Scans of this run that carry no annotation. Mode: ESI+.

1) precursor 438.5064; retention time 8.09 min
(85.1014,75)
(98.9845,744)
(137.0848,38)
(268.1775,33)
(423.2008,37)
(438.5046,1000)

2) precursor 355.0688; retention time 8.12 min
(75.0238,113)
(77.0039,63)
(86.0515,61)
(95.0139,57)
(106.9439,63)
(118.0684,54)
(121.0685,57)
(129.0711,59)
(145.1046,63)
(147.0831,61)
(219.1765,56)
(251.2743,61)
(253.2898,69)
(313.2832,172)
(331.3032,1000)
(332.3035,222)
(349.3246,149)
(355.0714,155)

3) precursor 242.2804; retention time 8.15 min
(85.1028,1000)
(103.0748,211)
(105.1026,129)
(197.0702,180)

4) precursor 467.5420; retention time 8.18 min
(90.0640,56)
(117.0941,65)
(133.0870,53)
(175.1312,51)
(215.2529,58)
(242.2837,72)
(306.1397,46)
(357.0571,68)
(413.4429,72)
(457.7537,43)
(465.4143,43)
(467.5398,1000)

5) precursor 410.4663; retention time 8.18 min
(100.0728,706)
(170.1533,1000)
(212.1904,765)
(237.1067,823)
(269.1862,765)
(276.8095,617)
(366.3748,588)
(392.3194,794)
(408.0393,500)
(408.7589,912)

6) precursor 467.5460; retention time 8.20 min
(123.0878,117)
(173.1525,62)
(182.0527,52)
(194.0522,79)
(225.0540,89)
(228.2137,79)
(233.1983,62)
(465.3425,60)
(465.4438,42)
(465.5291,42)
(467.5417,1000)

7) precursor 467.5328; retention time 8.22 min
(224.0564,54)
(225.0394,81)
(225.0637,81)
(242.2434,61)
(275.1114,67)
(301.0477,84)
(340.0479,121)
(354.9645,91)
(365.1728,54)
(406.2918,88)
(407.1985,74)
(415.3400,84)
(422.3459,61)
(423.3506,108)
(467.5344,1000)

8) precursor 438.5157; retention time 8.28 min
(98.9840,1000)
(116.9960,99)
(301.1943,49)

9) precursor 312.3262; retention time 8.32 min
(100.0686,109)
(117.0677,100)
(156.0754,109)
(157.0809,124)
(186.1733,76)
(268.1005,100)
(271.2791,51)
(275.2787,54)
(283.0676,57)
(310.3191,54)
(312.3279,1000)

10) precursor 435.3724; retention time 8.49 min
(98.9835,1000)
(116.9942,174)
(267.1738,78)

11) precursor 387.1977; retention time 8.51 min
(89.0599,138)
(91.0469,285)
(97.0980,216)
(134.9221,172)
(151.1108,207)
(167.0539,259)
(225.0482,233)
(325.1685,198)
(338.3476,233)
(341.0993,233)
(343.1995,181)
(358.8822,190)
(385.1673,276)
(385.1971,138)
(385.2556,1000)

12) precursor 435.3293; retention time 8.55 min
(98.9841,1000)
(116.9940,121)
(267.1757,44)

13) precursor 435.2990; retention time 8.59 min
(98.9841,1000)
(116.9941,106)
(433.2945,58)

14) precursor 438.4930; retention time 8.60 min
(98.9845,1000)
(100.9867,81)
(114.0658,68)
(116.9933,94)
(177.1325,41)
(180.9961,70)
(210.1451,49)
(214.0615,41)

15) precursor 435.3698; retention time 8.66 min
(98.9838,1000)
(116.9947,120)
(267.1768,51)
(433.3046,60)

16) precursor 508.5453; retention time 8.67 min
(87.0426,30)
(108.0856,35)
(117.0874,22)
(139.1110,31)
(204.1800,21)
(214.2170,31)
(228.2333,21)
(251.1362,20)
(254.2490,35)
(256.2671,79)
(271.2266,21)
(283.1754,34)
(284.3089,20)
(327.1787,33)
(429.3265,23)
(460.0129,34)
(496.8298,23)
(508.5480,1000)

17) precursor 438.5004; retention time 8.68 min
(85.1010,42)
(98.9833,554)
(116.9942,80)
(438.5022,1000)

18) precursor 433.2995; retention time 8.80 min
(98.9837,1000)
(116.9929,120)
(213.0050,62)
(229.0011,95)
(267.1726,71)
(433.2976,136)

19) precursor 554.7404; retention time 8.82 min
(90.8591,123)
(117.0920,1000)
(146.1160,151)
(157.1154,114)
(175.1317,924)
(185.1246,173)
(186.1256,438)
(204.1478,117)
(215.1449,183)
(233.1803,240)
(254.1958,120)
(273.1898,139)
(291.2098,161)
(323.7203,120)
(375.9341,142)
(385.2476,120)
(551.5978,117)
(552.6305,129)

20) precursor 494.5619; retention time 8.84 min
(87.0436,122)
(99.0779,95)
(133.0878,50)
(147.0456,77)
(151.1511,64)
(186.1248,77)
(203.1685,83)
(211.1563,102)
(235.0084,52)
(253.0406,62)
(267.1758,143)
(313.1916,66)
(413.3338,52)
(477.3000,87)
(479.2952,52)
(492.2990,58)
(492.5607,151)
(494.5632,1000)

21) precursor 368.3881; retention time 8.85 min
(85.0280,71)
(87.0336,55)
(101.0542,97)
(171.0472,52)
(175.1459,91)
(184.1716,94)
(200.2014,61)
(201.2004,104)
(203.1294,91)
(205.0180,58)
(284.2861,91)
(349.3068,58)
(355.0716,94)
(365.9875,52)
(368.3935,1000)

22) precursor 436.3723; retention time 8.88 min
(98.9840,1000)
(116.9937,78)

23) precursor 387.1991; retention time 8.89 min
(128.0780,81)
(136.1216,50)
(217.0885,67)
(339.2674,64)
(339.3563,67)
(342.1710,56)
(342.1968,59)
(385.2599,318)
(385.2854,257)
(385.3433,103)
(387.1977,1000)

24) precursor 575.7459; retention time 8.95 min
(101.0977,126)
(117.0905,1000)
(118.0947,224)
(175.1316,420)
(186.1218,129)
(195.8064,233)
(215.1458,304)
(233.1744,371)
(234.1877,104)
(244.1615,147)
(273.1860,245)
(313.3123,117)
(389.2621,175)
(389.2890,147)
(434.2442,104)
(533.4818,110)
(573.3555,371)
(573.4141,126)

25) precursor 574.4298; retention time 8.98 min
(81.0328,135)
(99.0826,176)
(108.0838,208)
(115.0798,107)
(117.0899,1000)
(118.0946,170)
(146.1100,196)
(157.1245,170)
(175.1313,504)
(186.1250,377)
(204.1474,121)
(215.1486,314)
(233.1739,314)
(244.1707,288)
(253.1705,109)
(273.1869,320)
(291.2162,156)
(389.2472,251)

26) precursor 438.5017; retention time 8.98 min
(85.1020,57)
(98.9841,791)
(116.9931,54)
(267.1658,32)
(394.4430,36)
(438.5038,1000)

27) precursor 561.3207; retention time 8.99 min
(281.2936,182)
(282.2797,1000)
(283.2810,94)
(299.3045,165)
(309.3279,159)
(310.3102,853)
(311.3179,87)
(327.3362,136)
(559.3761,221)
(559.5178,74)
(561.3279,224)

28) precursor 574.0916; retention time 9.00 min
(87.0428,138)
(117.0916,1000)
(118.1019,126)
(175.1321,727)
(176.1407,166)
(186.0898,123)
(186.1247,794)
(195.1499,135)
(200.1295,187)
(215.1439,331)
(233.1732,374)
(273.7024,212)
(282.2798,169)
(291.2195,267)
(349.2659,209)
(389.2458,147)
(429.2934,144)
(447.2870,258)

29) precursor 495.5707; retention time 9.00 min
(85.1016,111)
(98.9872,261)
(115.0713,107)
(126.1231,111)
(190.9000,79)
(199.1732,104)
(212.2386,104)
(250.2593,89)
(268.2652,86)
(278.8722,93)
(283.1737,107)
(440.8504,96)
(448.2174,86)
(458.3420,86)
(492.5532,129)
(492.9797,79)
(493.5543,164)
(495.5684,1000)

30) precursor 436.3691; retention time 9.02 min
(98.9837,1000)
(116.9938,103)
(267.1711,69)

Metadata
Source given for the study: Homo sapiens
MS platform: maXis
Study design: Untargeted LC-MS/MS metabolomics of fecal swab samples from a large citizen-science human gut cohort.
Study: AmericanGut3K dataset
